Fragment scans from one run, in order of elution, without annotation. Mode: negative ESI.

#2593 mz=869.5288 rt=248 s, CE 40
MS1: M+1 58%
strong (>30%): 329.249 869.523 78.958
medium (5-30%): 301.778 241.012 285.261 599.727 378.788 858.453 161.838 205.982

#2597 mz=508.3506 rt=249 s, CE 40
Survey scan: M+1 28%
strong (>30%): 61.987 301.785 59.013
medium (5-30%): 303.104 66.097 53.063

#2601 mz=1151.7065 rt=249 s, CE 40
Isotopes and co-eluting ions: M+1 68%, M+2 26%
strong (>30%): 1151.706 290.088
medium (5-30%): 87.008 301.801 113.023
weak (<5%): 126.055 83.013 127.967 138.055 108.044 85.028 101.023 100.039 726.122 96.044

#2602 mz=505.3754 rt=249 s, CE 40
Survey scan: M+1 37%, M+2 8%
strong (>30%): 59.013
medium (5-30%): 445.354
weak (<5%): 301.793

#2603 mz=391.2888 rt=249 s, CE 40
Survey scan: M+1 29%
strong (>30%): 59.013

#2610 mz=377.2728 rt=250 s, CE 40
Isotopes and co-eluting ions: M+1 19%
strong (>30%): 301.774 173.049 215.211 144.166

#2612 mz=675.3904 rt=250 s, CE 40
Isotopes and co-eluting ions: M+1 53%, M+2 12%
strong (>30%): 61.987
medium (5-30%): 301.786 194.923 571.402

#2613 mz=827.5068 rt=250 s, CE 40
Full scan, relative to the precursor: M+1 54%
strong (>30%): 281.249 253.218 745.504 301.787
medium (5-30%): 61.987 317.122 168.988 86.029

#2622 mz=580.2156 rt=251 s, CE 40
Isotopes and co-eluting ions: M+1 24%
strong (>30%): 255.233 580.215
medium (5-30%): 301.785 340.250
weak (<5%): 207.757 108.143 475.152

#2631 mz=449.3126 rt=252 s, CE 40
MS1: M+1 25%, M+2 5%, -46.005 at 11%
strong (>30%): 301.776 139.481 314.176
medium (5-30%): 51.993 84.521 106.710

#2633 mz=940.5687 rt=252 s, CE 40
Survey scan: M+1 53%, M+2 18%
strong (>30%): 940.567 96.959
medium (5-30%): 301.798 446.716 242.273 636.008 354.888 145.975 164.991

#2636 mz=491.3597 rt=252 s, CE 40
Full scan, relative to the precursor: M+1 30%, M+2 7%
strong (>30%): 301.770 301.813 81.321 71.856 96.219 61.083 86.560 89.279 80.255

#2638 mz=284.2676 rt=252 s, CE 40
strong (>30%): 284.268
weak (<5%): 253.315 85.000 146.133 97.901 54.894 78.961

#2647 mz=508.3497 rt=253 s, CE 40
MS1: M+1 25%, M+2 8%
strong (>30%): 61.987 301.792
medium (5-30%): 59.013 187.955 187.904 66.011

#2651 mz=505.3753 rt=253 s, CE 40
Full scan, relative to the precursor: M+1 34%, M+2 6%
strong (>30%): 59.013
medium (5-30%): 445.353

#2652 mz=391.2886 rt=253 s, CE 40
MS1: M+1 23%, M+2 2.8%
strong (>30%): 59.013
medium (5-30%): 301.798

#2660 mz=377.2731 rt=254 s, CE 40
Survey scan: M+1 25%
strong (>30%): 301.776 301.811 340.697 65.055 278.256

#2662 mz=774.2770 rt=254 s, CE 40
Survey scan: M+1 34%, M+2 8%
strong (>30%): 339.327 664.308
medium (5-30%): 282.252 280.237 281.245 301.808 279.234 301.768 283.256 61.987 243.828

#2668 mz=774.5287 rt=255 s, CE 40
strong (>30%): 339.327 664.309
medium (5-30%): 282.251 774.528 281.245 279.232 61.987 311.974 283.256 280.236 301.774
weak (<5%): 301.808

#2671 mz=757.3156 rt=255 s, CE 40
strong (>30%): 61.987 78.958
medium (5-30%): 301.801 152.995 670.451 367.773 156.902 127.930

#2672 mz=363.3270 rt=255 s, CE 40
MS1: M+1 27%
strong (>30%): 363.327
medium (5-30%): 301.812 301.771
weak (<5%): 190.184

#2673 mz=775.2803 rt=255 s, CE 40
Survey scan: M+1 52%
strong (>30%): 665.311 340.330 339.326
medium (5-30%): 301.798 633.037 108.128

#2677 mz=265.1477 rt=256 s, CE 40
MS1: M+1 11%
strong (>30%): 265.148 96.959

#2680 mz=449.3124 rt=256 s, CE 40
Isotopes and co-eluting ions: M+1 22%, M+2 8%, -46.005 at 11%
strong (>30%): 301.797 202.186 362.087 310.019 86.018 122.012 294.927

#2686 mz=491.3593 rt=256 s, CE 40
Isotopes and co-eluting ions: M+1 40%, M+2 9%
strong (>30%): 301.799
medium (5-30%): 315.997 408.032 408.353 74.876 325.757

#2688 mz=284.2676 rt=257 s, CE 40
strong (>30%): 284.268
weak (<5%): 191.139 147.118 87.959 63.027

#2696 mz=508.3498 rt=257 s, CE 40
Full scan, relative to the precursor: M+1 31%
strong (>30%): 301.794 61.987 59.013
medium (5-30%): 290.305 57.066 269.304 182.961

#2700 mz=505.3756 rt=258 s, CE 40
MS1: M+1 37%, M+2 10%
strong (>30%): 59.013
medium (5-30%): 445.354 301.778

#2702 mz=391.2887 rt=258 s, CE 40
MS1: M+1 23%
strong (>30%): 59.013
medium (5-30%): 301.809
weak (<5%): 301.768

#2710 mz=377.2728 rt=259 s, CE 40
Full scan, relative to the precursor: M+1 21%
strong (>30%): 301.783 117.847 211.790 267.006 123.885 103.867

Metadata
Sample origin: Homo sapiens; Rickettsia parkeri
Acquired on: Thermo Q Exactive HF hybrid Orbitrap
Sample: strain: A549; treatment: Rickettsia parkeri infection; time: 4 days; material: A549 cells
Data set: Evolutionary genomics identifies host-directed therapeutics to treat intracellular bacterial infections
